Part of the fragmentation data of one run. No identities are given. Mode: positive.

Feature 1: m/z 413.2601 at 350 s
170.983 (8), 188.996 (20), 301.130 (56), 302.132 (9), 413.260 (100)

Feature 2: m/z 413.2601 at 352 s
170.984 (9), 188.996 (20), 301.130 (53), 302.132 (9), 413.259 (100)

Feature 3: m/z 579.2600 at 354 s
421.233 (6), 476.217 (7), 503.241 (69), 504.244 (27), 535.267 (8), 549.284 (100), 550.287 (39), 551.289 (7), 577.279 (41), 579.261 (17)

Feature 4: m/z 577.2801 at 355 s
421.234 (5), 476.217 (8), 503.241 (53), 504.245 (20), 549.284 (100), 550.287 (42), 551.290 (7), 574.147 (8), 575.143 (13), 577.278 (35)

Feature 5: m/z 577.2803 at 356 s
421.233 (6), 476.216 (10), 503.241 (54), 504.245 (22), 549.284 (100), 550.287 (44), 551.289 (8), 575.144 (4), 577.279 (39)

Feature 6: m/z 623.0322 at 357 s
393.963 (20), 455.982 (18), 475.989 (21), 477.985 (33), 540.003 (92), 558.015 (28), 561.284 (41), 562.288 (17), 621.307 (59), 623.031 (100)

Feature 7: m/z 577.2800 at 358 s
421.233 (6), 476.218 (10), 503.242 (58), 504.243 (22), 505.247 (4), 549.285 (100), 550.288 (45), 551.290 (7), 575.146 (6), 577.280 (38)

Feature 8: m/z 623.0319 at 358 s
393.964 (16), 413.971 (11), 455.983 (14), 475.990 (18), 477.986 (28), 540.004 (83), 558.015 (26), 561.284 (16), 621.308 (21), 623.032 (100)

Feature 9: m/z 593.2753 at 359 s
503.241 (100), 504.245 (38), 505.244 (6), 521.289 (4), 549.284 (41), 550.288 (16), 565.280 (6), 593.275 (99)

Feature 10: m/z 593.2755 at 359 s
503.241 (100), 504.244 (37), 505.244 (6), 521.287 (5), 549.284 (41), 550.287 (17), 565.279 (8), 593.275 (89)

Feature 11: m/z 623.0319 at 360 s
393.963 (17), 413.971 (10), 415.966 (11), 455.982 (15), 475.989 (18), 477.985 (31), 540.004 (82), 541.006 (10), 558.014 (27), 623.032 (100)

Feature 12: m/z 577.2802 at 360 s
421.234 (7), 476.217 (10), 503.241 (55), 504.245 (22), 505.247 (5), 549.284 (100), 550.287 (43), 551.289 (7), 577.279 (38)

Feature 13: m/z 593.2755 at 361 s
503.241 (100), 504.245 (37), 505.245 (7), 521.287 (4), 549.285 (42), 550.288 (17), 565.281 (7), 593.275 (94)

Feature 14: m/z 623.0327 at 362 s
331.944 (10), 393.963 (19), 413.970 (13), 415.968 (11), 455.982 (18), 475.990 (20), 477.986 (35), 540.003 (93), 558.015 (29), 623.032 (100)

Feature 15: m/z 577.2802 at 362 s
421.230 (7), 476.216 (10), 503.241 (56), 504.244 (25), 549.284 (100), 550.287 (45), 551.290 (9), 577.279 (37)

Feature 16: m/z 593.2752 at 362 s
503.241 (100), 504.244 (37), 505.244 (6), 521.287 (5), 549.284 (40), 550.287 (17), 565.279 (7), 593.275 (86)

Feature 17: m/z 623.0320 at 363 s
393.964 (18), 413.971 (11), 415.968 (11), 455.982 (15), 475.989 (16), 477.986 (28), 540.004 (80), 541.005 (10), 558.015 (28), 623.032 (100)

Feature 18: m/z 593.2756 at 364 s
421.232 (4), 503.241 (100), 504.245 (38), 505.243 (7), 521.288 (4), 549.284 (41), 550.288 (17), 565.279 (7), 593.275 (80)

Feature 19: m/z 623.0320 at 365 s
331.942 (9), 393.963 (19), 413.971 (11), 415.966 (14), 455.982 (15), 475.990 (19), 477.985 (31), 540.004 (90), 558.015 (30), 623.031 (100)

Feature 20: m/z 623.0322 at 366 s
331.944 (10), 393.963 (19), 413.971 (13), 415.966 (10), 455.982 (18), 475.988 (19), 477.985 (32), 540.004 (92), 558.015 (29), 623.032 (100)

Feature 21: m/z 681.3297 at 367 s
503.241 (18), 549.284 (33), 550.288 (13), 575.265 (6), 593.275 (100), 594.278 (41), 595.282 (8), 635.286 (24), 636.290 (11), 681.329 (55)

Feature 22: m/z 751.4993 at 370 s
311.246 (4), 495.289 (71), 496.293 (19), 497.293 (3), 751.499 (100)

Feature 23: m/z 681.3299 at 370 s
503.241 (18), 549.284 (31), 550.288 (12), 575.265 (6), 593.276 (100), 594.279 (40), 595.282 (8), 635.287 (24), 636.290 (10), 681.330 (47)

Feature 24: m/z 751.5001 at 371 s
311.247 (6), 495.289 (61), 496.292 (18), 497.292 (3), 748.628 (3), 749.633 (3), 751.499 (100)

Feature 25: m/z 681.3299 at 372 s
503.241 (18), 504.244 (6), 549.284 (31), 550.287 (13), 593.276 (100), 594.278 (42), 595.281 (8), 635.286 (20), 636.290 (9), 681.330 (51)

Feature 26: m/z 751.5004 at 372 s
311.248 (4), 495.289 (66), 496.294 (19), 497.295 (4), 748.628 (3), 751.499 (100)

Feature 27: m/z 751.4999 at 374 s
311.247 (4), 495.290 (69), 496.291 (24), 497.298 (4), 748.628 (3), 751.500 (100)

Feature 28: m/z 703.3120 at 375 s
223.046 (45), 284.996 (31), 299.050 (47), 355.061 (100), 356.061 (27), 359.021 (43), 371.092 (24), 429.082 (25), 701.332 (96), 703.315 (63)

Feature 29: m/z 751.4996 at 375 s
311.249 (5), 495.289 (65), 496.293 (20), 497.304 (4), 748.505 (3), 748.641 (9), 749.482 (4), 749.524 (6), 749.636 (11), 751.499 (100)

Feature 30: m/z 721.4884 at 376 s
311.245 (2), 467.256 (9), 468.260 (3), 473.305 (2), 495.290 (18), 496.294 (4), 718.647 (3), 719.475 (3), 719.657 (1), 721.489 (100)

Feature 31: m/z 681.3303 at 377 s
549.285 (26), 559.269 (100), 560.272 (39), 587.265 (19), 593.275 (81), 594.280 (34), 633.307 (65), 634.310 (27), 679.349 (49), 681.330 (48)

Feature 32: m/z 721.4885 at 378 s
237.208 (1), 283.213 (2), 311.247 (2), 467.256 (10), 468.262 (3), 495.289 (14), 496.294 (5), 497.297 (1), 718.657 (1), 721.489 (100)

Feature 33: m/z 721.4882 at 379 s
283.212 (1), 311.247 (2), 467.258 (9), 468.258 (2), 473.306 (1), 495.289 (17), 496.297 (5), 700.200 (1), 718.653 (1), 721.488 (100)

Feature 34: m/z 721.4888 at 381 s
283.215 (2), 311.248 (3), 467.257 (9), 468.261 (2), 473.306 (1), 495.289 (16), 496.291 (4), 718.327 (1), 718.643 (1), 721.488 (100)

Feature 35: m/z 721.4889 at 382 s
283.213 (2), 311.247 (3), 467.258 (9), 468.261 (2), 495.289 (18), 496.291 (5), 640.184 (1), 700.201 (3), 718.655 (1), 721.488 (100)

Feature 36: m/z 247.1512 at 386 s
107.032 (6), 124.060 (100), 125.065 (9), 148.064 (29), 165.092 (11)

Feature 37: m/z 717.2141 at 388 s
637.183 (30), 639.177 (26), 665.174 (18), 667.176 (17), 697.206 (100), 698.210 (49), 699.200 (67), 700.209 (28), 715.219 (25), 717.211 (19)

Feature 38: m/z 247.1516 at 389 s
83.029 (5), 107.030 (5), 124.061 (100), 125.062 (4), 148.064 (20), 165.092 (11)

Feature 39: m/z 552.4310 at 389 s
119.059 (46), 121.075 (37), 145.078 (45), 147.092 (46), 157.077 (41), 205.141 (100), 336.234 (43), 459.359 (42), 472.363 (67), 550.627 (50)

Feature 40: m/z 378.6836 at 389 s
103.026 (9), 105.041 (100), 106.044 (8), 132.057 (5), 184.110 (5), 185.115 (4), 251.102 (8)

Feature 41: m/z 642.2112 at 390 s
223.047 (22), 225.026 (20), 237.064 (88), 238.065 (22), 284.997 (42), 299.051 (52), 355.061 (100), 356.061 (44), 357.060 (24), 359.020 (30)

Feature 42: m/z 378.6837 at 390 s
79.022 (5), 103.026 (6), 105.041 (100), 106.044 (8), 132.056 (4), 184.112 (4)

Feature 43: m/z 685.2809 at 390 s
593.232 (76), 594.236 (36), 595.233 (30), 621.227 (33), 622.232 (15), 623.228 (11), 667.270 (100), 668.271 (43), 669.268 (33), 685.280 (28)

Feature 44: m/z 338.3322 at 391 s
83.055 (5), 95.057 (7), 135.093 (6), 149.109 (6), 167.972 (100), 168.974 (10), 169.967 (6), 256.248 (27), 336.174 (6), 338.335 (12)

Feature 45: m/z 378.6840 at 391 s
103.026 (9), 105.041 (100), 106.045 (8), 132.056 (4), 251.104 (5), 376.348 (4)

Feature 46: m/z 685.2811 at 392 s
593.231 (81), 594.233 (38), 595.232 (33), 596.233 (12), 621.227 (34), 667.270 (100), 668.273 (45), 669.270 (38), 670.274 (13), 685.279 (30)

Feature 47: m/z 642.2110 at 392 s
223.047 (25), 225.027 (17), 237.064 (75), 238.064 (18), 284.996 (37), 299.050 (50), 355.061 (100), 356.063 (28), 357.059 (23), 359.019 (22)

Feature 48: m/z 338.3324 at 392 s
95.055 (4), 97.073 (4), 167.972 (100), 168.974 (8), 169.968 (13), 256.249 (13), 336.171 (6), 338.333 (8)

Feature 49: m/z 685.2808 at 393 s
593.230 (88), 594.234 (36), 595.230 (33), 621.226 (40), 622.230 (15), 623.227 (14), 667.268 (100), 668.272 (47), 669.270 (42), 685.280 (23)

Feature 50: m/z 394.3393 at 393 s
134.071 (11), 135.075 (1), 268.169 (1), 322.244 (2), 323.251 (2), 324.254 (1), 394.340 (100)

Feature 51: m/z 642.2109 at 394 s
223.047 (28), 237.063 (82), 238.065 (20), 284.998 (34), 299.051 (50), 300.051 (16), 355.062 (100), 356.062 (38), 357.059 (26), 359.019 (29)

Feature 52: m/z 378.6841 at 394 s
103.028 (4), 105.041 (100), 106.045 (10), 184.114 (5), 243.103 (5), 376.347 (4)

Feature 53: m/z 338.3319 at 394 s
121.075 (5), 167.972 (100), 168.976 (10), 169.969 (6), 256.248 (24), 338.333 (6)

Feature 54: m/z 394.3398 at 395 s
134.071 (16), 135.074 (1), 322.243 (4), 323.250 (3), 394.340 (100)

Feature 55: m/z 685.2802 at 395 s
593.230 (91), 594.232 (37), 595.229 (35), 621.227 (34), 623.226 (15), 667.269 (100), 668.272 (44), 669.267 (41), 670.270 (13), 685.281 (25)

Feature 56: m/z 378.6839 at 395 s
105.041 (100), 106.046 (5), 145.076 (4), 184.113 (9), 376.347 (14), 377.176 (4)

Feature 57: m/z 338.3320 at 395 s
81.037 (8), 83.053 (7), 97.071 (5), 100.046 (8), 135.091 (13), 167.972 (100), 168.974 (17), 169.967 (6), 256.250 (20), 338.334 (13)

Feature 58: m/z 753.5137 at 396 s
311.247 (31), 312.254 (3), 495.290 (61), 496.293 (20), 497.301 (8), 498.308 (3), 565.276 (5), 750.524 (20), 751.529 (7), 753.514 (100)

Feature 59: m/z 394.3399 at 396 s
134.071 (15), 135.075 (1), 322.242 (3), 323.249 (3), 324.253 (1), 394.340 (100)

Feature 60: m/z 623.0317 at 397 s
331.944 (9), 393.964 (16), 413.971 (11), 415.966 (11), 455.982 (14), 475.990 (17), 477.985 (30), 540.004 (80), 558.015 (26), 623.032 (100)

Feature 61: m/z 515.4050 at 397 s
193.100 (100), 194.104 (13), 237.094 (14), 515.402 (5)

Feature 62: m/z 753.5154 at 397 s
311.246 (90), 312.250 (12), 495.288 (55), 496.292 (16), 497.304 (20), 498.312 (6), 577.479 (5), 750.522 (25), 751.524 (11), 753.516 (100)

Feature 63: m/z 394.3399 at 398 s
134.071 (14), 135.075 (1), 322.243 (3), 323.250 (3), 324.253 (1), 394.340 (100)

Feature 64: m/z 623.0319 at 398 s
331.944 (9), 393.963 (19), 413.970 (11), 415.966 (11), 455.982 (17), 475.989 (17), 477.985 (31), 540.004 (86), 558.015 (27), 623.031 (100)

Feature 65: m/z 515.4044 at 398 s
193.100 (100), 194.105 (14), 237.094 (16)

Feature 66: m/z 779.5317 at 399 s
311.246 (4), 495.289 (63), 496.293 (17), 497.296 (3), 779.531 (100)

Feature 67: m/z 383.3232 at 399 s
69.037 (17), 97.035 (59), 105.041 (18), 109.037 (100), 109.073 (8), 111.089 (23), 123.055 (7), 135.091 (9), 149.106 (7), 383.322 (32)

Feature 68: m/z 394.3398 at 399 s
134.071 (16), 135.075 (2), 322.243 (3), 323.249 (4), 324.254 (1), 394.340 (100)

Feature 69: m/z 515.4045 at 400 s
193.101 (100), 194.104 (12), 237.094 (16)

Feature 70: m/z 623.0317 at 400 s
393.963 (18), 413.969 (11), 415.967 (11), 455.981 (14), 475.990 (18), 477.984 (30), 540.003 (84), 541.005 (9), 558.015 (27), 623.032 (100)

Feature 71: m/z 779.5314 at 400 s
311.247 (4), 495.290 (64), 496.293 (17), 497.296 (4), 779.531 (100)

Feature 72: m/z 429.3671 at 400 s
149.073 (10), 163.090 (18), 165.069 (100), 166.074 (10), 175.090 (5), 177.070 (16), 191.088 (13), 205.104 (14), 219.120 (7), 429.366 (14)

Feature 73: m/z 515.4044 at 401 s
193.100 (100), 194.104 (12), 237.094 (13)

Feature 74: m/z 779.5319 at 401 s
311.247 (4), 495.289 (65), 496.293 (16), 497.295 (3), 779.531 (100)

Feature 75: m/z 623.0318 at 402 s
393.963 (18), 413.970 (12), 415.966 (11), 455.983 (16), 475.988 (18), 477.985 (33), 540.003 (88), 541.007 (9), 558.014 (28), 623.031 (100)

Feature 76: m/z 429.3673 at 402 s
149.072 (14), 163.090 (17), 165.069 (100), 166.073 (11), 175.090 (5), 177.071 (15), 191.087 (15), 205.104 (16), 219.120 (10), 429.368 (15)

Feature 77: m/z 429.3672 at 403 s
149.073 (14), 163.089 (17), 165.069 (100), 166.072 (11), 175.091 (6), 177.070 (19), 191.087 (17), 205.104 (17), 219.121 (8), 429.367 (11)

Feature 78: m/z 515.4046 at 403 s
193.100 (100), 194.104 (13), 235.078 (5), 237.094 (15)

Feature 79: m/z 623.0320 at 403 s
331.943 (12), 393.964 (19), 413.971 (11), 415.966 (12), 455.983 (18), 475.989 (19), 477.986 (38), 540.004 (93), 558.014 (30), 623.032 (100)

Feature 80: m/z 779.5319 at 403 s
223.046 (3), 299.050 (4), 311.248 (4), 355.061 (7), 359.020 (3), 495.290 (66), 496.293 (18), 497.296 (3), 779.531 (100)

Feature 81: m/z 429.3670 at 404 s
149.073 (12), 163.090 (18), 165.069 (100), 166.073 (12), 175.090 (5), 177.070 (18), 191.087 (14), 205.104 (16), 219.121 (9), 429.367 (11)

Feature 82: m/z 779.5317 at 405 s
299.049 (3), 311.246 (5), 355.062 (5), 495.289 (66), 496.292 (18), 497.296 (3), 779.531 (100)

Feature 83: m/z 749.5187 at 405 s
311.247 (3), 493.273 (2), 495.290 (26), 496.292 (6), 747.503 (35), 749.520 (100)

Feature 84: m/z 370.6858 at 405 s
105.041 (74), 236.098 (26), 237.104 (59), 238.110 (13), 243.105 (100), 245.102 (33), 252.111 (9), 257.104 (17), 266.110 (28), 273.118 (15)

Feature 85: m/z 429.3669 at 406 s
149.073 (11), 163.090 (21), 165.069 (100), 166.073 (12), 175.092 (8), 177.070 (21), 191.087 (17), 205.104 (17), 219.121 (7), 429.366 (14)

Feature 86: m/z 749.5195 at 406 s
237.207 (2), 311.248 (4), 312.252 (1), 473.308 (1), 493.274 (1), 495.290 (23), 496.294 (6), 497.295 (2), 747.505 (20), 749.519 (100)

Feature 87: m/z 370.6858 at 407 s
105.041 (75), 236.096 (27), 237.104 (67), 238.113 (11), 243.105 (100), 244.110 (11), 245.104 (34), 257.105 (13), 266.109 (39), 273.118 (11)

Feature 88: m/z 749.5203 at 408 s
237.206 (1), 311.247 (4), 312.251 (1), 473.307 (1), 495.289 (26), 496.294 (7), 497.297 (1), 747.506 (7), 749.520 (100)

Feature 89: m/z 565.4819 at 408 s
95.055 (7), 121.074 (7), 135.093 (10), 219.193 (7), 237.205 (12), 311.247 (100), 312.250 (21), 547.469 (21), 548.473 (8), 565.480 (6)

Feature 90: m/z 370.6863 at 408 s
105.041 (75), 122.070 (9), 236.096 (25), 237.104 (58), 243.105 (100), 245.102 (28), 257.103 (11), 266.108 (36), 273.117 (13), 368.417 (13)

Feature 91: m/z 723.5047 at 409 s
237.206 (4), 311.247 (67), 312.249 (8), 467.254 (3), 469.273 (5), 495.289 (10), 497.303 (5), 547.471 (16), 548.471 (5), 723.504 (100)

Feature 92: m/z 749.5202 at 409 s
237.206 (1), 311.248 (3), 312.250 (1), 473.307 (1), 495.290 (25), 496.293 (6), 497.296 (1), 749.520 (100)

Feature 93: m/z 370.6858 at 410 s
105.041 (85), 229.105 (10), 236.096 (25), 237.104 (51), 243.105 (100), 245.104 (31), 252.112 (11), 257.104 (16), 266.110 (33), 273.117 (16)

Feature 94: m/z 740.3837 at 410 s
311.247 (32), 547.469 (10), 559.269 (71), 560.272 (26), 561.274 (5), 587.264 (13), 588.270 (6), 619.291 (100), 620.294 (41), 621.297 (10)

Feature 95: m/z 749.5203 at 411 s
237.206 (1), 311.248 (4), 312.251 (2), 473.306 (1), 495.290 (27), 496.293 (7), 497.296 (1), 749.520 (100)

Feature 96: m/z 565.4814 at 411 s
95.055 (7), 121.075 (7), 135.092 (9), 219.193 (7), 237.205 (11), 311.247 (100), 312.251 (24), 547.470 (20), 548.473 (9), 565.480 (6)

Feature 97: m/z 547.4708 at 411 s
81.037 (14), 95.055 (21), 97.072 (15), 107.058 (14), 121.074 (19), 149.109 (14), 237.206 (18), 291.181 (22), 545.416 (42), 547.469 (100)

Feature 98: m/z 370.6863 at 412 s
105.041 (95), 122.069 (17), 236.096 (41), 237.105 (76), 243.104 (100), 245.102 (29), 266.109 (49), 273.119 (18), 368.381 (41), 368.414 (15)

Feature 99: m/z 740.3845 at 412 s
311.247 (43), 312.251 (6), 547.469 (14), 559.269 (77), 560.271 (29), 587.266 (19), 588.265 (9), 619.291 (100), 620.294 (44), 621.298 (8)

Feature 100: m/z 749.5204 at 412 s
311.247 (4), 312.251 (1), 473.307 (1), 495.290 (27), 496.293 (6), 497.296 (1), 749.520 (100)

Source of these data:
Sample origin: Moorena bouillonii
Mass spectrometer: impact HD
Sample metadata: shrimp association: shrimp; setting: Papua New Guinea; material: cyanobacterial biomass; extract: dichloromethane-methanol (2:1); latitude and longitude as deposited: 5.43 S, 150.10 E
Dataset: Moorena bouillonii extracts
Repository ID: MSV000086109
